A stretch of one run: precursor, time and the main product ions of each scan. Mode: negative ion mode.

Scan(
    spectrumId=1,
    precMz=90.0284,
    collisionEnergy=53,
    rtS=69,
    mzs=np.array([54.0456,54.8848,59.8488,71.3461,90.0286]),
    intensities=np.array([0.240,0.208,0.244,0.238,1.000])
)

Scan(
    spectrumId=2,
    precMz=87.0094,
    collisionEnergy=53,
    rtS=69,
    mzs=np.array([54.0834]),
    intensities=np.array([1.000])
)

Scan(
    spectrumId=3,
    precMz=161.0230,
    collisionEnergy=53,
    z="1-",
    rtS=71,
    mzs=np.array([54.3579,56.0414,67.4575,76.6409,79.1774,88.2640,161.0232]),
    intensities=np.array([0.177,0.173,0.176,0.176,0.182,0.187,1.000])
)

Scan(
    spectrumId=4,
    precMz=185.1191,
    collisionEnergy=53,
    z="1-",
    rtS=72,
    mzs=np.array([59.0137,85.0668,86.0694,103.9233,114.1017,141.1181,142.1330]),
    intensities=np.array([0.255,0.298,0.343,0.289,0.452,0.275,1.000])
)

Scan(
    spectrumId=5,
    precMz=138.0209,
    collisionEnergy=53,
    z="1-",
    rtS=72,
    mzs=np.array([53.8784,56.4693,58.3109,76.7958,94.4841,108.0227,109.5176,133.8102,138.0208]),
    intensities=np.array([0.120,0.108,0.139,0.120,0.131,0.627,0.135,0.165,1.000])
)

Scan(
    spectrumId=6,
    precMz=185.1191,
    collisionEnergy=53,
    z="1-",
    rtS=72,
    mzs=np.array([53.9971,59.0138,61.9385,106.1090]),
    intensities=np.array([0.195,1.000,0.163,0.195])
)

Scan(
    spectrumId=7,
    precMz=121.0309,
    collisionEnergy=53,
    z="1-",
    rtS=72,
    mzs=np.array([51.0313,52.8821,64.7799,69.6092,88.4473,90.8016,93.0353,121.0309]),
    intensities=np.array([0.068,0.071,0.080,0.069,0.085,0.077,0.090,1.000])
)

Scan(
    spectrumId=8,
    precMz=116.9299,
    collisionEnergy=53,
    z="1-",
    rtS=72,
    mzs=np.array([50.7103,68.7347,71.2164,71.9052,82.3059,96.4872,99.3238,99.9268,109.7650,116.9301]),
    intensities=np.array([0.121,0.113,0.142,0.108,0.143,0.121,0.125,1.000,0.120,0.732])
)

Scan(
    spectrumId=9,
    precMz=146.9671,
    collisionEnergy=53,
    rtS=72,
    mzs=np.array([59.6869,60.9809,61.9882,62.9871,63.6809,99.3384,126.5347]),
    intensities=np.array([0.119,0.149,1.000,0.128,0.118,0.145,0.151])
)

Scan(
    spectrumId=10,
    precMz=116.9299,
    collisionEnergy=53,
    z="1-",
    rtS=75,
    mzs=np.array([52.4332,55.4657,65.2120,68.7795,75.4979,78.2776,81.8037,94.7857,101.0742,112.5726]),
    intensities=np.array([0.975,0.908,0.884,0.893,0.906,1.000,0.920,0.952,0.973,0.963])
)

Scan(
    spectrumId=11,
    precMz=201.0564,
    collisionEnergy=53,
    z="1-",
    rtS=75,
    mzs=np.array([79.0194,157.0669,201.0567]),
    intensities=np.array([0.213,1.000,0.268])
)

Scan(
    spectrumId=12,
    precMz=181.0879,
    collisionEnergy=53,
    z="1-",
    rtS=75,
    mzs=np.array([69.0347,109.0671,137.0985,169.0479,181.0881]),
    intensities=np.array([0.067,0.052,1.000,0.048,0.118])
)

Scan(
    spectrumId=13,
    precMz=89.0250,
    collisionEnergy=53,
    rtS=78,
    mzs=np.array([53.1421,57.9614,71.0140,81.6644,89.0250]),
    intensities=np.array([0.016,0.015,0.027,0.015,1.000])
)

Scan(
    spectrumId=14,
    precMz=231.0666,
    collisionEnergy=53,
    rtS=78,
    mzs=np.array([55.9007,59.9973,62.9929,73.9454,85.0465,91.9743,143.0518,151.0411,187.0773]),
    intensities=np.array([0.234,0.235,0.237,0.277,0.243,0.269,0.330,1.000,0.522])
)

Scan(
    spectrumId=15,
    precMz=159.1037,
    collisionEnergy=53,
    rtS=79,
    mzs=np.array([59.0137,91.9769,159.1037]),
    intensities=np.array([1.000,0.279,0.419])
)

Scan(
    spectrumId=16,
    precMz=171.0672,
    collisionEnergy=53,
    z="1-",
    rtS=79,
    mzs=np.array([91.9746,106.9380,137.0212,158.2081]),
    intensities=np.array([1.000,0.536,0.496,0.542])
)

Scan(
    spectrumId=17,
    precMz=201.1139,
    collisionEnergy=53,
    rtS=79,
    mzs=np.array([58.0168,91.9750,139.1142,201.1138]),
    intensities=np.array([0.154,0.341,0.895,1.000])
)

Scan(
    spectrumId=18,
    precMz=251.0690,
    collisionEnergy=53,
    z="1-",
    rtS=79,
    mzs=np.array([68.9464,91.9759,145.0284,145.0783,193.0510]),
    intensities=np.array([0.293,0.444,0.942,1.000,0.419])
)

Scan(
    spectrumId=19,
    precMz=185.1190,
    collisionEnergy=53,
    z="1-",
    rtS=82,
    mzs=np.array([54.9056,72.9934,81.0151,91.9765,134.1779,139.1141,139.1483,141.1299,167.1091,185.1188]),
    intensities=np.array([0.409,0.915,0.406,0.647,0.490,0.843,0.412,0.493,0.974,1.000])
)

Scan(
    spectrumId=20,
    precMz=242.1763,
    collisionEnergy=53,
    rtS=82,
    mzs=np.array([74.0117,122.0142,142.0202,161.0234,162.0265]),
    intensities=np.array([0.059,0.146,0.052,0.115,1.000])
)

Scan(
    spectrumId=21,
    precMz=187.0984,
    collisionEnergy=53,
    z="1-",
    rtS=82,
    mzs=np.array([57.0343,95.0512,97.0669,123.0830,125.0986,143.0518,187.0985]),
    intensities=np.array([0.047,0.049,0.138,0.081,1.000,0.133,0.643])
)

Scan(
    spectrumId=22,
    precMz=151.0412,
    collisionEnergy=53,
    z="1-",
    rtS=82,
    mzs=np.array([107.0515,108.0224,151.0412]),
    intensities=np.array([1.000,0.043,0.135])
)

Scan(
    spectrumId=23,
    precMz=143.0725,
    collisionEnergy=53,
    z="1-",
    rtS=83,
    mzs=np.array([55.4315,97.0671,100.3449,124.6175,125.0632,138.6917,143.0725]),
    intensities=np.array([0.070,0.166,0.111,0.087,0.081,0.095,1.000])
)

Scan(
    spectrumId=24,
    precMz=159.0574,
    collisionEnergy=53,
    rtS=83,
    mzs=np.array([57.0343,83.1169,113.0987,130.1305,131.0616,132.0335,159.0574]),
    intensities=np.array([0.030,0.032,0.098,0.032,0.032,0.038,1.000])
)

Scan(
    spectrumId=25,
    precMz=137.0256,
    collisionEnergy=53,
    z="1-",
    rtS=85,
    mzs=np.array([65.0396,93.0353,137.0255]),
    intensities=np.array([0.074,1.000,0.159])
)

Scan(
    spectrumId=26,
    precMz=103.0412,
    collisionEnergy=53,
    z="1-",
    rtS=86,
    mzs=np.array([57.0345,58.0378]),
    intensities=np.array([0.342,1.000])
)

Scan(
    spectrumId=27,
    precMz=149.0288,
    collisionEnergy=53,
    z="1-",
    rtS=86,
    mzs=np.array([57.0343,64.6790,95.6757,101.0257,107.3155,149.0291]),
    intensities=np.array([0.169,0.076,0.090,0.295,0.084,1.000])
)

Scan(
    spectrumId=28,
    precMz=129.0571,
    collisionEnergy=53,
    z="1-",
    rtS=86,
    mzs=np.array([63.7678,90.3296,104.0808,122.5317]),
    intensities=np.array([0.843,1.000,0.895,0.948])
)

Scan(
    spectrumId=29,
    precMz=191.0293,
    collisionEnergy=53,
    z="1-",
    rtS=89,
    mzs=np.array([57.9755,191.0293]),
    intensities=np.array([1.000,0.377])
)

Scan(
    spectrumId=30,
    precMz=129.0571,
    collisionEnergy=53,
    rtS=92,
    mzs=np.array([58.0087,76.9900,85.0300,91.9735,129.0571]),
    intensities=np.array([0.244,0.233,0.516,0.498,1.000])
)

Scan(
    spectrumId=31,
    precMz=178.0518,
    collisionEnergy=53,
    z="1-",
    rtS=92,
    mzs=np.array([134.0625,178.0519]),
    intensities=np.array([0.983,1.000])
)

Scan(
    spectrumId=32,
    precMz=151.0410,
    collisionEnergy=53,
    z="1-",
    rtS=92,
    mzs=np.array([92.0229,92.0276,93.0308,95.0147,96.0180,108.0229,109.0263,124.0132,136.0179,137.0212]),
    intensities=np.array([0.049,0.120,0.355,0.210,0.363,0.165,0.430,0.055,0.143,1.000])
)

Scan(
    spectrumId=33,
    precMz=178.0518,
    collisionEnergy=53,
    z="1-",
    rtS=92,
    mzs=np.array([91.9731,91.9783,133.0501,134.0630,135.0660,144.0330,149.0440]),
    intensities=np.array([0.078,0.041,0.059,0.183,1.000,0.040,0.043])
)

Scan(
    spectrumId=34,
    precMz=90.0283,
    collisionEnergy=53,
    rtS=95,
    mzs=np.array([72.0172,88.0127,90.0285]),
    intensities=np.array([0.028,0.020,1.000])
)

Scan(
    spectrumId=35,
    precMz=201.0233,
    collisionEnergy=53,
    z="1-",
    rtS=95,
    mzs=np.array([79.9577,106.0436,121.0672,201.0234]),
    intensities=np.array([0.393,0.277,1.000,0.462])
)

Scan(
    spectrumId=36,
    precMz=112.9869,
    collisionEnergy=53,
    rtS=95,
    mzs=np.array([68.9958]),
    intensities=np.array([1.000])
)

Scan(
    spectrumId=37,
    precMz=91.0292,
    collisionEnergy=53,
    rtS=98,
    mzs=np.array([50.4374,62.7759,73.0181,76.7548,91.0294]),
    intensities=np.array([0.014,0.017,0.024,0.017,1.000])
)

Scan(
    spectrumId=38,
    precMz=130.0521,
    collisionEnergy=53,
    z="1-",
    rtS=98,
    mzs=np.array([58.0297,74.0250,86.0618,88.0411,130.0522]),
    intensities=np.array([0.067,1.000,0.070,0.148,0.165])
)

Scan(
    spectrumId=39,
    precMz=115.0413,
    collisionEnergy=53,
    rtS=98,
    mzs=np.array([58.0942,65.4240,68.4792,69.0280,82.2352,102.6230,115.0414]),
    intensities=np.array([0.088,0.091,0.090,0.085,0.091,0.096,1.000])
)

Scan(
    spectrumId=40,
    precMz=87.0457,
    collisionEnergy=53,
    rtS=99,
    mzs=np.array([69.0347,81.0725,87.0458]),
    intensities=np.array([0.106,0.009,1.000])
)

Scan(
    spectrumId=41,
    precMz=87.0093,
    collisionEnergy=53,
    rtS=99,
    mzs=np.array([69.0346,87.0093]),
    intensities=np.array([1.000,0.605])
)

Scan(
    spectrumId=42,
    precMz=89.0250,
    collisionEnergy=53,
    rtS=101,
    mzs=np.array([71.0140,87.0095,89.0251]),
    intensities=np.array([0.029,0.017,1.000])
)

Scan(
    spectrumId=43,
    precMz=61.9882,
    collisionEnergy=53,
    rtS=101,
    mzs=np.array([61.9883]),
    intensities=np.array([1.000])
)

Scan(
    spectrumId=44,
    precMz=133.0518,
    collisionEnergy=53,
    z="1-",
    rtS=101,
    mzs=np.array([72.9933,75.0090,133.0520]),
    intensities=np.array([0.761,0.491,1.000])
)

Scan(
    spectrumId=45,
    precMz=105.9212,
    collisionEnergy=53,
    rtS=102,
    mzs=np.array([91.9748,105.9214]),
    intensities=np.array([0.009,1.000])
)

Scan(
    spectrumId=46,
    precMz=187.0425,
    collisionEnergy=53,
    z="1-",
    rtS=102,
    mzs=np.array([107.0517,115.0220,187.0427]),
    intensities=np.array([0.107,1.000,0.612])
)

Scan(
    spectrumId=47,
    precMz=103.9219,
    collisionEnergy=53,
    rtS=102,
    mzs=np.array([51.2628,54.7739,58.6454,89.3194,98.6631,103.9221]),
    intensities=np.array([0.023,0.022,0.026,0.026,0.026,1.000])
)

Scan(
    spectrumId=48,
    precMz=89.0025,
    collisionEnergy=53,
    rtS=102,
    mzs=np.array([71.0140,87.0094]),
    intensities=np.array([1.000,0.664])
)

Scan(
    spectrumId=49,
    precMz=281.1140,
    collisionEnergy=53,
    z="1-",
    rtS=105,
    mzs=np.array([66.0349,195.1147,237.1250,281.1143]),
    intensities=np.array([1.000,0.260,0.058,0.313])
)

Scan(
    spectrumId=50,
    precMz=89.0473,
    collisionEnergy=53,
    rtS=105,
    mzs=np.array([71.0139,87.0093]),
    intensities=np.array([1.000,0.737])
)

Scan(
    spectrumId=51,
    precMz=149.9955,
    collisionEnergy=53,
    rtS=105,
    mzs=np.array([91.9735,106.0056,117.0973,136.1490,149.9955]),
    intensities=np.array([0.447,1.000,0.517,0.490,0.871])
)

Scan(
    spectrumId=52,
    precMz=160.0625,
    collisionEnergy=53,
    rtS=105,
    mzs=np.array([72.0457,88.0409,116.0733,139.0031,160.0626]),
    intensities=np.array([0.153,1.000,0.270,0.142,0.919])
)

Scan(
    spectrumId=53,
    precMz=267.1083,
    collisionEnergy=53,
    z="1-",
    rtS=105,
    mzs=np.array([50.1316,65.5496,91.9763,96.9613,122.2620,134.1733]),
    intensities=np.array([0.261,0.243,0.338,1.000,0.294,0.292])
)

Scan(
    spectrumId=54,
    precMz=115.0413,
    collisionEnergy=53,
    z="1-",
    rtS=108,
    mzs=np.array([59.0138,71.0504,91.9754,99.9267]),
    intensities=np.array([0.422,1.000,0.410,0.634])
)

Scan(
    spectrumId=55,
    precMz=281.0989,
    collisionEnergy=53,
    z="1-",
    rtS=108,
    mzs=np.array([61.9883,66.0348,81.9316,92.8641]),
    intensities=np.array([0.842,1.000,0.180,0.182])
)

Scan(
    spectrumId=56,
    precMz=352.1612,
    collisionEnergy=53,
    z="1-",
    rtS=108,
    mzs=np.array([77.1240,91.5639,99.3735,107.7423,122.7416,140.5828,146.6963,235.5741,270.1640,311.5730]),
    intensities=np.array([0.905,0.700,0.690,0.736,0.663,0.777,0.690,0.737,1.000,0.716])
)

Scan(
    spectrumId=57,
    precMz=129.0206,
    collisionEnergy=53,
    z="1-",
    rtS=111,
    mzs=np.array([85.0301,101.0256,129.0208]),
    intensities=np.array([1.000,0.374,0.414])
)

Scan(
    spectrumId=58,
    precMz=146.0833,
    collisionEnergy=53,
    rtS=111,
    mzs=np.array([69.2700,69.3193,70.2878,82.2682,91.9745,96.5507,111.4730]),
    intensities=np.array([0.694,0.610,0.659,0.669,1.000,0.700,0.727])
)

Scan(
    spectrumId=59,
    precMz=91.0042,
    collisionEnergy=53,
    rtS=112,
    mzs=np.array([52.7821,53.1150,56.2684,56.8561,65.1143,67.2821,73.2661,76.5485,86.2161]),
    intensities=np.array([0.760,0.718,0.724,0.703,0.816,0.778,0.817,0.950,1.000])
)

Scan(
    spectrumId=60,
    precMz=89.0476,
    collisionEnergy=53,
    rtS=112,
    mzs=np.array([71.0141,87.0092]),
    intensities=np.array([1.000,0.667])
)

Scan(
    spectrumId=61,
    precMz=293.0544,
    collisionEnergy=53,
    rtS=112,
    mzs=np.array([54.0370,61.0584,79.9579,86.9765,111.8521,124.0900]),
    intensities=np.array([0.299,0.315,1.000,0.354,0.352,0.348])
)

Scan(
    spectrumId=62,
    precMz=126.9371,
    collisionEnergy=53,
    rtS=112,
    mzs=np.array([51.7312,62.7574,65.5198,82.9466,89.5207]),
    intensities=np.array([0.581,0.596,0.610,1.000,0.570])
)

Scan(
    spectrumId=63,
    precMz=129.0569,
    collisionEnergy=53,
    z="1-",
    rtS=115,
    mzs=np.array([52.8983,84.9437,85.0300,101.0256,129.0571]),
    intensities=np.array([0.106,0.124,1.000,0.211,0.292])
)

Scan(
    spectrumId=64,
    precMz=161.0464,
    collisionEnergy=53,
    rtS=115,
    mzs=np.array([87.0094,91.9736,99.0461,161.0457]),
    intensities=np.array([1.000,0.138,0.170,0.157])
)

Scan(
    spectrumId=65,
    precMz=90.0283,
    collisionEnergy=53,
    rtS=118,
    mzs=np.array([72.0172,79.9932,88.0128,90.0285]),
    intensities=np.array([0.043,0.011,0.023,1.000])
)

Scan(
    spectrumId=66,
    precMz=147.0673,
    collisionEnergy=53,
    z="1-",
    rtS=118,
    mzs=np.array([71.0412,76.8825,99.8612,111.9659]),
    intensities=np.array([0.814,0.960,1.000,0.967])
)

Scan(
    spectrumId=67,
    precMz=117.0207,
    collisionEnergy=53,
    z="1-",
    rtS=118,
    mzs=np.array([56.0220,66.0097,73.0298,74.0332,91.9738]),
    intensities=np.array([0.173,0.068,0.350,1.000,0.096])
)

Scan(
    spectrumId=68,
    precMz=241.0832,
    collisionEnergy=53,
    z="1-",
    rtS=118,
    mzs=np.array([91.9745,140.9084,161.0233,241.0838]),
    intensities=np.array([0.401,0.231,0.209,1.000])
)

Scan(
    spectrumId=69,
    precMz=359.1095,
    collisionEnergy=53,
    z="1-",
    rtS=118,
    mzs=np.array([91.9754,93.0536,198.8658,205.8425]),
    intensities=np.array([1.000,0.663,0.823,0.888])
)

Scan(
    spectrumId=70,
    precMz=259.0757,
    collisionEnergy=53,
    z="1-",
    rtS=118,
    mzs=np.array([89.0073,91.9755,130.0345,259.0754]),
    intensities=np.array([1.000,0.419,0.890,0.410])
)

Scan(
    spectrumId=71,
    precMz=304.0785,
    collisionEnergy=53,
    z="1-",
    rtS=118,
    mzs=np.array([53.0041,54.9562,60.9965,61.9882,79.9579,80.8873,170.0571,288.1855]),
    intensities=np.array([0.365,0.328,0.353,1.000,0.440,0.377,0.406,0.408])
)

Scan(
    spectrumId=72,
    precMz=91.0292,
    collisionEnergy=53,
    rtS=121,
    mzs=np.array([61.0253,69.6252,72.1847,79.1281,91.0293]),
    intensities=np.array([0.070,0.072,0.093,0.084,1.000])
)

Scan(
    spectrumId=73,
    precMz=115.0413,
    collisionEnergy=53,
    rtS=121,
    mzs=np.array([51.8477,54.8509,62.2199,63.1166,69.7975,71.0141,74.2673,100.0517]),
    intensities=np.array([0.616,0.677,0.763,0.920,0.691,1.000,0.868,0.813])
)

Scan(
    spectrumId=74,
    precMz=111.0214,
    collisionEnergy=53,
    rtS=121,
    mzs=np.array([53.1393,59.1798,72.7694,91.9747,111.0215]),
    intensities=np.array([0.075,0.082,0.077,0.112,1.000])
)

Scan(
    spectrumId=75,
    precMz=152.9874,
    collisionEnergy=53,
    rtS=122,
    mzs=np.array([79.9577,80.9655,96.9607,109.9187,152.9873]),
    intensities=np.array([1.000,0.441,0.488,0.058,0.471])
)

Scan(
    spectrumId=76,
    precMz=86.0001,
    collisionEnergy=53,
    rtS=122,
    mzs=np.array([50.0151,55.3040,58.8277,63.8067,66.8922,76.6522,86.0002]),
    intensities=np.array([0.121,0.121,0.117,0.116,0.125,0.125,1.000])
)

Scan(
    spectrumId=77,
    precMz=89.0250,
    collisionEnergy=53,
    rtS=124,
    mzs=np.array([71.0140,87.0095,89.0251]),
    intensities=np.array([0.036,0.022,1.000])
)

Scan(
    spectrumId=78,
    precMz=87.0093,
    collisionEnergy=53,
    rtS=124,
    mzs=np.array([60.3117,61.5348,71.9771,85.3899,87.0092]),
    intensities=np.array([0.438,0.418,0.407,0.465,1.000])
)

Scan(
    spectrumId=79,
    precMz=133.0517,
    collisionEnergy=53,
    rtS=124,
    mzs=np.array([59.0135,69.0350,71.0140,72.9932,75.0091,128.9640,133.0519]),
    intensities=np.array([0.119,0.120,0.207,0.410,0.215,0.121,1.000])
)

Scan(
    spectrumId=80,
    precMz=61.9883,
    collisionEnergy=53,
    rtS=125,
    mzs=np.array([61.9883]),
    intensities=np.array([1.000])
)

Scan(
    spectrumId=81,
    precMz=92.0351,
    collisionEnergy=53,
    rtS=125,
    mzs=np.array([51.7929,67.3417,71.0048,72.6894,73.1763,83.5346,83.9772,92.0353]),
    intensities=np.array([0.189,0.196,0.200,0.246,0.205,0.216,0.207,1.000])
)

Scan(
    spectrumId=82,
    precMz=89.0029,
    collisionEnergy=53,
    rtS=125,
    mzs=np.array([71.0139,72.9933,87.0094]),
    intensities=np.array([1.000,0.156,0.567])
)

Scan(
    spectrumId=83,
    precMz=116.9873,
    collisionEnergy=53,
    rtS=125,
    mzs=np.array([55.0188,73.0297]),
    intensities=np.array([0.113,1.000])
)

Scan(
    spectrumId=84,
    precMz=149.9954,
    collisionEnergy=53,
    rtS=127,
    mzs=np.array([50.9521,53.9765,76.0473,91.8607,101.1160,106.0061,149.9961]),
    intensities=np.array([0.437,0.379,0.403,0.452,0.490,0.968,1.000])
)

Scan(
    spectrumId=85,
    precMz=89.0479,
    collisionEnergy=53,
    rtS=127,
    mzs=np.array([71.0139,72.9932,87.0094]),
    intensities=np.array([1.000,0.235,0.908])
)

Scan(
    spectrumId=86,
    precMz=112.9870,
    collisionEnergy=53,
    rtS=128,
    mzs=np.array([57.0004,68.9958,83.0190,105.1433]),
    intensities=np.array([0.248,1.000,0.259,0.226])
)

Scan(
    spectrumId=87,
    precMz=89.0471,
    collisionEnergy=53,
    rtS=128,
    mzs=np.array([71.0140,87.0094]),
    intensities=np.array([1.000,0.660])
)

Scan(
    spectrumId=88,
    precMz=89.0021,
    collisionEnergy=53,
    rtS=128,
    mzs=np.array([71.0140,87.0095]),
    intensities=np.array([1.000,0.670])
)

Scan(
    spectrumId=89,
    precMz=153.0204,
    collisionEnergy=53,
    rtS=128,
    mzs=np.array([61.0391,79.9577,80.9656,108.0230,109.0310,128.8314,153.0202]),
    intensities=np.array([0.109,0.458,0.162,1.000,0.380,0.131,0.154])
)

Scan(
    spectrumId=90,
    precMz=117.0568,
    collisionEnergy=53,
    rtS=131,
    mzs=np.array([55.0187,73.0297]),
    intensities=np.array([0.134,1.000])
)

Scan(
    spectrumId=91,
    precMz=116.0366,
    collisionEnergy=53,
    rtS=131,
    mzs=np.array([72.0456,74.0249,116.0368]),
    intensities=np.array([0.137,1.000,0.077])
)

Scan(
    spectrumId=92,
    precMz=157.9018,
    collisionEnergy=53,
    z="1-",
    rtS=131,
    mzs=np.array([57.9756,99.9268,131.9231,157.9017]),
    intensities=np.array([0.614,1.000,0.169,0.380])
)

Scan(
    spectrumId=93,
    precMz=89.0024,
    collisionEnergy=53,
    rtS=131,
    mzs=np.array([71.0139,87.0096]),
    intensities=np.array([1.000,0.629])
)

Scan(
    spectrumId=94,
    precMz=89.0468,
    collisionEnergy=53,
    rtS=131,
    mzs=np.array([71.0139,87.0095]),
    intensities=np.array([1.000,0.699])
)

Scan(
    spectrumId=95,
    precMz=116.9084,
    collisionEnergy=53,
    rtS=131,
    mzs=np.array([55.0187,73.0296]),
    intensities=np.array([0.099,1.000])
)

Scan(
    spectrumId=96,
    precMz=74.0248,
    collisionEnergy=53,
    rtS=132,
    mzs=np.array([55.1835,56.0220,56.0349,56.3092,57.0839,62.3347,74.0249]),
    intensities=np.array([0.102,0.169,0.099,0.093,0.095,0.100,1.000])
)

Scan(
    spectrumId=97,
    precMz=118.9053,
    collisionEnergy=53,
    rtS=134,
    mzs=np.array([51.2013,52.9377,61.2443,61.4054,72.5650,81.3288,83.2565,89.5818,91.9725]),
    intensities=np.array([0.422,0.405,0.456,0.458,0.452,0.431,0.426,0.486,1.000])
)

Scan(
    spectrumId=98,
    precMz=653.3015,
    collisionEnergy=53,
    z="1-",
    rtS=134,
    mzs=np.array([59.0602,60.0024,78.9593,87.8665,235.7329,256.7504,316.8169,581.9598]),
    intensities=np.array([0.119,0.136,1.000,0.137,0.172,0.193,0.150,0.169])
)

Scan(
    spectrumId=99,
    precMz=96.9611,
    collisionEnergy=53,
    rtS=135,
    mzs=np.array([77.9923,79.9577,96.9611]),
    intensities=np.array([0.015,0.257,1.000])
)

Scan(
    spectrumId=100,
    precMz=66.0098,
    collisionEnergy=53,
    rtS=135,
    mzs=np.array([51.3080,59.6177,60.2873,60.6760,62.9437,63.9739,66.0098]),
    intensities=np.array([0.037,0.044,0.044,0.044,0.044,0.039,1.000])
)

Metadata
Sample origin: Rattus norvegicus
Acquired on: Thermo Q Exactive Orbitrap
Preparation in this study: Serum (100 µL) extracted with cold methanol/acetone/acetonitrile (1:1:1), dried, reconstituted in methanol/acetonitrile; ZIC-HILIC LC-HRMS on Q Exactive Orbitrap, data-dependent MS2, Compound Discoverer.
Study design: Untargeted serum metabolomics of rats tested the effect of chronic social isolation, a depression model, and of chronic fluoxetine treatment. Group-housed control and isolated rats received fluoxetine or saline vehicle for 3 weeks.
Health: control (group housed)
Treatment: fluoxetine
Dose: 15 mg/kg/day
Material: serum
Time: 3 weeks treatment
Title: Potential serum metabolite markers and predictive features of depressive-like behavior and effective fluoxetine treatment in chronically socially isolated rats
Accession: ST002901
